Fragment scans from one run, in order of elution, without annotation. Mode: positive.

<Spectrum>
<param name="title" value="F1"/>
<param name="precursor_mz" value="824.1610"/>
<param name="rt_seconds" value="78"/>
<mzs>132.1012 203.1383 622.0294 623.0313</mzs>
<intensities>7.3 16.6 100.0 16.4</intensities>
</Spectrum>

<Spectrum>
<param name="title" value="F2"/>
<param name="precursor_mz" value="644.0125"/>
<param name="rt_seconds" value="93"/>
<mzs>86.0617 97.0271 116.0738 157.1008 171.1136 175.1036 188.1100 189.0856 203.1010 227.1014 241.0326 251.1523 258.1444 265.1458 276.1639 326.1833 330.1735 369.9981 379.1846 386.9574 400.2215 440.2019 483.7856 486.2172 487.2314 519.2335 543.2443 556.2086</mzs>
<intensities>17.2 15.8 14.3 14.3 13.1 18.4 14.8 100.0 22.6 14.8 17.5 13.1 16.0 12.9 25.2 20.4 15.8 16.0 16.5 13.6 18.0 13.4 13.4 25.2 19.9 20.4 24.8 16.3</intensities>
</Spectrum>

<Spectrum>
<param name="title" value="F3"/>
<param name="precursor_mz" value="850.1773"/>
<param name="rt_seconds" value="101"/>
<mzs>86.0969 227.1380 229.1541 230.1574 231.1702 622.0265</mzs>
<intensities>9.4 6.5 100.0 17.0 19.7 8.3</intensities>
</Spectrum>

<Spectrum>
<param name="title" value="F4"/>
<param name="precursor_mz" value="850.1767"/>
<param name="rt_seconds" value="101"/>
<mzs>86.0956 227.1387 229.1544 230.1563 231.1696 232.1781 622.0306</mzs>
<intensities>13.2 4.3 100.0 14.7 18.3 4.8 7.7</intensities>
</Spectrum>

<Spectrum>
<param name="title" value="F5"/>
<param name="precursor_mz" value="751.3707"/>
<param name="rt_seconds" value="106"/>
<mzs>97.0261 147.1100 173.0558 215.1345 221.1226 226.0782 244.1638 278.1218 301.1894 305.0240 334.0192 355.1232 380.1537 391.1131 427.1862 451.1964 470.3058 480.2200 482.7158 485.2472 496.1698 514.2318 519.1157 526.3024 557.2358 618.9274 723.3093 751.3726</mzs>
<intensities>13.2 6.3 7.2 6.5 7.1 11.6 25.1 7.1 40.2 9.7 8.9 6.4 18.4 6.8 7.2 26.7 8.9 6.9 6.3 7.1 8.7 6.5 7.5 13.2 7.1 7.2 6.5 100.0</intensities>
</Spectrum>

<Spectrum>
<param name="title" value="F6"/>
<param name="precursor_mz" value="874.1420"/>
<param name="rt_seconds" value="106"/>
<mzs>120.0803 129.1002 152.0579 166.0858 207.1105 235.1058 240.1340 253.1181 254.1205 275.0969 276.1190 286.1452 289.1115 344.1541 373.1530 396.1574 454.4989 463.2366 509.1676 576.0762 622.0276 623.0338 624.0196 658.5908 781.6283 786.1605 853.1942 872.4399</mzs>
<intensities>13.0 4.6 5.0 45.2 17.3 10.8 4.1 90.1 8.7 6.3 5.5 6.3 4.4 5.5 5.6 4.3 4.2 6.2 4.1 4.1 100.0 12.8 4.7 4.8 4.2 4.7 4.4 4.4</intensities>
</Spectrum>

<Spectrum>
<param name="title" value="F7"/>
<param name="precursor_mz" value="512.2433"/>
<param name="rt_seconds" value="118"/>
<mzs>86.0972 127.0867 133.0570 155.0806 156.0854 169.0957 171.0722 173.0511 185.0894 187.0676 216.1279 226.1164 244.1258 269.1349 281.1702 286.1447 294.1670 298.1423 312.1841 325.1383 326.1418 334.1627 340.1891 343.1698 414.8651 432.7357 447.1948 495.2245</mzs>
<intensities>48.8 55.5 28.0 31.5 33.1 100.0 45.3 28.3 26.4 36.2 30.7 54.7 70.5 51.2 31.1 26.8 28.7 29.9 26.0 30.3 33.1 34.6 26.8 62.6 26.4 26.4 26.4 31.9</intensities>
</Spectrum>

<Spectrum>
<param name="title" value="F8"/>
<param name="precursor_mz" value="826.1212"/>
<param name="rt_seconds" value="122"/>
<mzs>188.0705 189.0722 205.0972 622.0288 623.0292</mzs>
<intensities>30.3 5.0 13.5 100.0 14.9</intensities>
</Spectrum>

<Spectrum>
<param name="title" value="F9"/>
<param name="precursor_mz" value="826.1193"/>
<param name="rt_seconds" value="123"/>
<mzs>188.0705 189.0750 205.0972 622.0295 623.0327</mzs>
<intensities>38.2 5.6 14.0 100.0 12.2</intensities>
</Spectrum>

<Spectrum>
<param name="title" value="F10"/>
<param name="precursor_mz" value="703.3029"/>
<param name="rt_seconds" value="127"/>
<mzs>157.0963 167.0810 185.0895 188.0718 205.0958 206.0973 224.1034 266.1156 297.0982 307.1325 313.1492 325.1515 331.1610 332.1640 335.1333 336.1371 353.1440 358.1566 364.1605 392.1569 393.1574 410.1582 453.2024 481.1995 482.2186 499.1214 499.2191 501.2207</mzs>
<intensities>29.1 8.3 36.3 20.8 7.7 10.1 7.6 48.1 7.4 12.1 9.6 43.7 67.4 8.2 71.7 13.0 46.8 12.9 27.1 100.0 17.4 27.8 7.6 15.9 7.8 7.2 42.9 7.3</intensities>
</Spectrum>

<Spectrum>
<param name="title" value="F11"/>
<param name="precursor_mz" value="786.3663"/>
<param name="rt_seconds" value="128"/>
<mzs>157.0949 187.1039 188.0673 205.0933 212.1394 244.1254 268.1227 286.1554 300.1162 300.1555 331.1620 332.1620 339.1626 340.1684 388.1811 396.1916 422.2114 432.2558 439.1585 444.1960 458.0820 463.1669 483.2156 492.9710 501.2305 507.2196 784.3846 786.3651</mzs>
<intensities>12.3 8.0 21.0 7.2 8.4 7.4 8.3 8.3 12.0 9.8 21.7 19.8 10.4 14.2 14.9 25.1 9.3 12.3 10.1 8.2 7.8 8.4 11.4 7.9 100.0 9.7 7.4 38.4</intensities>
</Spectrum>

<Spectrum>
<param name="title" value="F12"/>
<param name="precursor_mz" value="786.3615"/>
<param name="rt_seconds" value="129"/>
<mzs>130.0872 157.0973 169.0909 171.0770 188.0743 266.1176 268.1278 311.1705 313.1440 318.1335 325.0376 331.1646 339.1703 358.1476 359.0655 388.1889 399.3897 406.1618 414.1940 415.0870 430.7057 483.2238 501.2277 502.2362 523.9479 624.2889 632.2730 786.3638</mzs>
<intensities>10.0 14.0 15.9 15.9 11.6 11.4 20.1 12.7 11.4 13.0 10.5 43.5 11.4 13.6 10.9 16.8 12.0 10.0 18.5 11.4 11.6 28.8 100.0 54.5 10.1 13.6 12.9 83.5</intensities>
</Spectrum>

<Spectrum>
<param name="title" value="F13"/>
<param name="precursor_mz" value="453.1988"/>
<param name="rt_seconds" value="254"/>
<mzs>86.0956 102.0543 109.0639 116.0707 123.1144 127.0873 174.1426 176.0878 178.0526 178.0844 181.0398 186.1215 203.0261 243.9077 263.0530 292.1456 296.1948 301.8279 318.8210 326.2221 337.1483 342.0565 345.7706 381.1410 393.2996 399.0331 450.7589 453.2017</mzs>
<intensities>6.7 6.2 7.3 6.5 7.3 10.5 7.1 6.4 6.2 6.2 9.1 6.2 6.5 7.7 6.4 6.7 6.7 7.7 7.6 7.1 14.6 7.1 8.0 12.8 11.1 8.6 7.0 100.0</intensities>
</Spectrum>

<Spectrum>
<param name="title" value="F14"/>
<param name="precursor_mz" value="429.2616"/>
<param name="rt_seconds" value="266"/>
<mzs>81.0740 105.0018 119.0484 120.0785 143.0963 165.0649 186.8749 198.9832 213.1654 228.9659 246.1628 272.1306 304.7005 325.2271 329.1577 341.0336 344.2456 349.3517 354.2044 355.0826 358.8903 365.1094 367.9076 375.2287 388.0875 409.8434 418.5137 429.2610</mzs>
<intensities>7.3 16.0 7.0 12.3 10.9 8.2 7.7 7.5 7.5 7.8 8.2 9.7 8.2 7.2 8.2 7.7 7.7 8.4 10.1 9.0 8.4 12.1 8.4 7.7 8.2 7.5 7.3 100.0</intensities>
</Spectrum>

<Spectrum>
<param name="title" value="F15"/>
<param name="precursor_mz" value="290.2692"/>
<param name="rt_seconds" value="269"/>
<mzs>84.0794 86.0584 114.0594 118.0900 125.0582 129.0681 136.9348 145.0990 147.1155 155.9757 169.0687 181.1228 187.1415 187.9665 191.9688 192.1005 197.0542 206.0573 216.1545 216.9289 223.0564 242.2498 243.2570 249.0215 254.2551 259.0821 282.9727 290.2721</mzs>
<intensities>9.0 9.2 14.9 10.6 8.8 9.8 13.0 9.4 13.0 11.2 8.8 10.2 9.4 10.4 11.6 11.6 9.0 9.8 11.8 10.4 11.8 100.0 44.8 9.2 9.2 14.7 9.2 56.0</intensities>
</Spectrum>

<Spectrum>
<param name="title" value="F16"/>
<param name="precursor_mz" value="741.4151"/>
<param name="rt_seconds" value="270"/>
<mzs>86.0982 138.9839 205.0406 227.1033 255.1158 257.1358 263.0875 282.1559 283.1076 343.1941 380.1042 380.1607 381.1661 465.2439 466.2426 469.3096 481.3193 489.2970 493.2448 494.2425 527.3051 528.4286 578.3442 606.3207 632.4910 647.7835 652.2410 666.0990</mzs>
<intensities>15.3 7.0 6.7 6.6 37.5 7.3 6.4 6.4 100.0 6.6 6.3 73.2 37.7 11.1 10.6 9.4 6.8 8.7 11.1 11.3 6.8 6.6 7.3 7.0 10.8 6.4 7.7 6.8</intensities>
</Spectrum>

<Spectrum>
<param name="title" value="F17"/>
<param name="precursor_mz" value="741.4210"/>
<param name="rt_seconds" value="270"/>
<mzs>86.0964 129.0978 227.1177 250.0405 255.1144 265.0911 283.1110 284.1064 340.0476 380.1611 381.1638 382.1620 387.7222 429.2671 443.7411 466.2036 473.2194 493.2601 524.8486 573.3511 582.3447 599.0142 606.2047 622.0392 642.9931 650.2996 665.3858 716.0474</mzs>
<intensities>17.1 10.7 29.2 12.0 13.7 10.7 57.2 13.0 10.7 100.0 40.7 15.5 11.3 10.7 13.7 13.2 12.0 14.4 10.4 16.9 13.9 11.6 13.4 20.4 11.3 12.7 10.7 10.9</intensities>
</Spectrum>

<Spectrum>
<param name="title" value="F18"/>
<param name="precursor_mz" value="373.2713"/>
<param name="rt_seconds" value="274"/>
<mzs>105.0724 107.0882 111.0429 118.9173 129.0566 131.0830 135.1189 157.0953 185.1369 197.0971 198.0747 198.1363 200.1530 210.1381 213.1561 225.0995 247.1714 248.1724 248.9128 270.9727 278.8150 319.2416 331.2148 340.2512 353.2430 355.2637 356.2647 358.2144</mzs>
<intensities>20.5 19.7 13.6 12.9 20.2 30.4 18.9 15.0 12.9 13.1 21.3 14.4 22.3 18.6 14.2 13.1 17.6 17.3 12.9 17.1 13.4 31.5 31.8 13.9 19.9 100.0 40.4 15.7</intensities>
</Spectrum>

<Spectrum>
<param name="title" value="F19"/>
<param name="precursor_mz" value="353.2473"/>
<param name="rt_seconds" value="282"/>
<mzs>81.0681 91.0538 99.0768 105.0687 112.9912 119.0894 133.0961 151.1076 155.0823 159.0879 159.1129 167.0824 168.0946 171.1174 184.1276 205.1003 209.1310 214.0872 217.7688 231.0620 253.1915 271.1623 282.0356 297.1809 299.2027 319.1555 336.2517 353.2499</mzs>
<intensities>14.9 23.2 15.7 24.5 13.9 14.1 14.1 13.6 14.4 15.5 21.9 26.1 14.4 22.1 26.9 14.4 19.5 15.5 14.7 17.3 18.7 25.1 16.5 38.4 27.2 15.2 15.2 100.0</intensities>
</Spectrum>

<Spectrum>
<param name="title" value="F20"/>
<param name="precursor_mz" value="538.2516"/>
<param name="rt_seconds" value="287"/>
<mzs>86.0973 104.1085 105.1074 184.0729 193.1196 226.0072 251.0523 255.2068 306.9383 310.1519 326.2326 357.0573 387.1606 393.7379 407.1735 413.0378 423.1937 426.1867 438.1023 440.0616 452.8566 518.3285 519.3203 520.2405 521.2088 521.2637 523.2360 538.2479</mzs>
<intensities>18.0 11.3 6.9 82.4 8.2 7.5 8.3 7.2 6.7 7.4 7.2 6.9 10.3 10.9 8.0 10.3 8.8 7.0 7.7 7.0 6.7 7.0 10.5 35.3 8.2 7.0 8.3 100.0</intensities>
</Spectrum>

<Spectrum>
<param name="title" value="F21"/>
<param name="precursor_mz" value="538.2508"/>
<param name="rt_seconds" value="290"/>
<mzs>81.0713 104.1057 184.0714 220.1169 292.9337 295.1217 313.1314 335.2581 343.0990 345.8687 349.8991 365.0798 387.0985 390.0528 423.2707 430.6655 442.2058 491.1692 497.2991 502.2330 503.2297 505.2323 519.3293 520.2406 521.2412 522.2344 522.2723 538.2512</mzs>
<intensities>2.2 7.6 18.2 1.7 1.7 1.7 1.5 2.0 1.6 1.6 1.5 1.6 1.6 2.3 2.3 1.6 1.6 1.8 1.6 12.4 3.6 1.6 2.4 22.7 12.4 3.4 1.7 100.0</intensities>
</Spectrum>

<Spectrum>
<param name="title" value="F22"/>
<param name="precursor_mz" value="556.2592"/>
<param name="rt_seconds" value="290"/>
<mzs>117.0680 122.0577 138.0665 159.0932 169.1319 173.0157 193.1396 223.1162 244.1276 307.9663 342.1603 352.1813 373.2444 408.0572 408.1480 413.0574 440.2243 455.5367 459.3219 475.3352 492.2598 518.2030 519.1984 520.2144 530.8773 538.2474 539.2023 556.2583</mzs>
<intensities>10.6 12.3 13.6 11.1 10.1 12.6 13.8 14.6 10.9 11.1 10.6 10.1 13.1 15.8 15.1 10.9 13.3 11.4 10.4 13.3 12.1 100.0 18.8 24.7 12.6 30.1 12.1 18.5</intensities>
</Spectrum>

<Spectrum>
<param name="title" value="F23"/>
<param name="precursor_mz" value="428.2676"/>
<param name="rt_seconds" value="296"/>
<mzs>213.1639 245.1537 355.2634 356.2663 357.2693 373.2722</mzs>
<intensities>4.1 4.8 100.0 23.6 4.5 5.3</intensities>
</Spectrum>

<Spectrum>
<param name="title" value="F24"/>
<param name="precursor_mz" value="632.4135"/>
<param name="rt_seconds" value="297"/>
<mzs>355.2622 356.2670 357.2672 373.2746 374.2790 419.2661 431.2788 447.2413 465.2518 466.2577 483.2620</mzs>
<intensities>100.0 27.5 5.4 23.6 4.7 4.2 7.4 18.1 21.4 9.4 9.7</intensities>
</Spectrum>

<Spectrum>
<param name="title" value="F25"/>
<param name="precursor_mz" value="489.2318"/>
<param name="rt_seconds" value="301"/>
<mzs>80.9479 128.0896 144.1022 158.1096 171.9423 192.9992 227.1765 322.8350 355.2632 383.1837 411.2205 414.1061 420.7175 429.2256 430.2384 431.2767 432.2792 434.2478 444.7073 447.2459 447.7535 448.2425 453.2736 465.2505 465.7538 466.2597 470.2503 489.2380</mzs>
<intensities>12.3 9.0 8.3 8.5 11.0 9.2 21.7 9.9 8.5 9.2 22.4 9.0 8.8 32.9 22.4 57.0 22.8 8.5 10.5 59.9 8.5 13.2 43.4 100.0 14.2 20.6 14.3 13.4</intensities>
</Spectrum>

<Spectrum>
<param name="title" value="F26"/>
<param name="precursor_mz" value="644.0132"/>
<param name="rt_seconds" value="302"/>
<mzs>128.0883 151.1041 204.1421 235.9808 243.1304 334.1432 355.2650 357.2577 373.2737 391.1263 396.1926 402.1264 409.1927 427.1935 431.2845 432.2811 437.1446 445.2135 448.2505 462.6769 467.2666 499.1568 531.2631 549.8451 555.1193 558.6458 600.1686 623.2527</mzs>
<intensities>14.8 12.9 13.5 14.3 13.5 15.4 100.0 14.0 19.2 12.6 12.9 16.5 15.9 24.5 33.8 26.1 16.2 14.8 13.5 17.0 14.6 14.6 14.0 14.0 15.1 13.2 14.3 12.9</intensities>
</Spectrum>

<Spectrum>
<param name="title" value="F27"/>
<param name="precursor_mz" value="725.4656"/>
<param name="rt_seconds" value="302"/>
<mzs>102.0899 140.0618 145.0320 187.0591 219.0632 227.0958 241.2004 279.2320 279.2459 294.1336 318.0267 320.1047 355.2548 356.2697 387.1292 405.1404 427.2061 431.2793 433.2906 465.2579 467.2870 468.2007 483.2563 494.0061 570.8293 580.6863 634.1492 685.2146</mzs>
<intensities>12.3 10.9 11.3 11.8 12.8 10.6 13.5 11.1 12.8 12.5 13.2 10.9 22.7 10.6 10.2 10.2 14.4 100.0 16.1 20.3 14.2 14.9 11.1 10.9 10.6 12.1 11.6 10.4</intensities>
</Spectrum>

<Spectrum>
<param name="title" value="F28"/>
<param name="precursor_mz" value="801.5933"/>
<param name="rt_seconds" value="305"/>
<mzs>86.0939 115.0571 135.1152 161.1387 179.1423 209.1284 217.1758 221.1644 231.1160 262.0255 339.2662 355.2619 356.2773 357.2793 358.2765 359.2880 373.2776 426.2364 466.2696 483.2553 490.2593 565.1656 589.6385 591.1791 740.9384 760.9570 763.3889 775.3227</mzs>
<intensities>6.3 8.9 20.3 9.8 7.0 8.2 6.6 6.6 7.8 6.7 9.5 100.0 8.0 82.3 12.9 9.9 46.3 6.9 6.9 7.1 6.7 6.6 8.1 6.9 7.3 7.8 6.5 6.6</intensities>
</Spectrum>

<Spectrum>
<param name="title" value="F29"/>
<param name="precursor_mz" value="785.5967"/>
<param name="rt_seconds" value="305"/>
<mzs>93.0678 120.0771 135.1153 136.0753 158.0819 161.1342 189.1195 203.1803 209.1431 211.1478 221.1507 229.1563 247.1711 261.1832 355.2515 356.2806 357.1415 357.2790 358.2775 375.0429 413.2345 422.7568 454.7471 473.3093 516.7844 644.2614 682.2090 722.8374</mzs>
<intensities>4.6 4.9 14.3 4.9 4.8 12.9 5.5 5.8 8.4 8.9 4.5 4.9 11.1 5.3 5.3 4.7 4.7 100.0 23.4 7.4 4.4 4.7 5.2 4.5 5.1 5.7 5.2 4.5</intensities>
</Spectrum>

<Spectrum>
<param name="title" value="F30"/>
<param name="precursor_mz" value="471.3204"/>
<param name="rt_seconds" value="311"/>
<mzs>111.0812 114.0882 117.0722 123.1137 140.0667 145.0509 154.9920 164.9208 173.0830 186.0866 199.0515 246.9417 251.0572 280.0745 283.1543 284.1819 291.9378 306.8241 340.0174 346.8773 374.8366 391.8069 399.2989 400.2903 431.2793 444.1583 469.0256 471.3212</mzs>
<intensities>5.9 3.6 4.6 3.3 6.9 3.0 3.7 4.0 3.1 4.6 3.1 3.3 3.8 3.8 4.0 3.4 3.3 5.3 4.0 3.1 3.3 4.0 4.6 3.1 3.8 4.2 3.4 100.0</intensities>
</Spectrum>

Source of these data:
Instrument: maXis
Preparation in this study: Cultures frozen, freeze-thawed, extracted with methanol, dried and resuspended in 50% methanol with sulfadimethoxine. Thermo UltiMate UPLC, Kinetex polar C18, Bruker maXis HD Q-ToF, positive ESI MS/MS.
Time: 72 h anaerobic incubation
Method: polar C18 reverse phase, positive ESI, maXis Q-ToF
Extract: methanol
Run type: medium control
Project: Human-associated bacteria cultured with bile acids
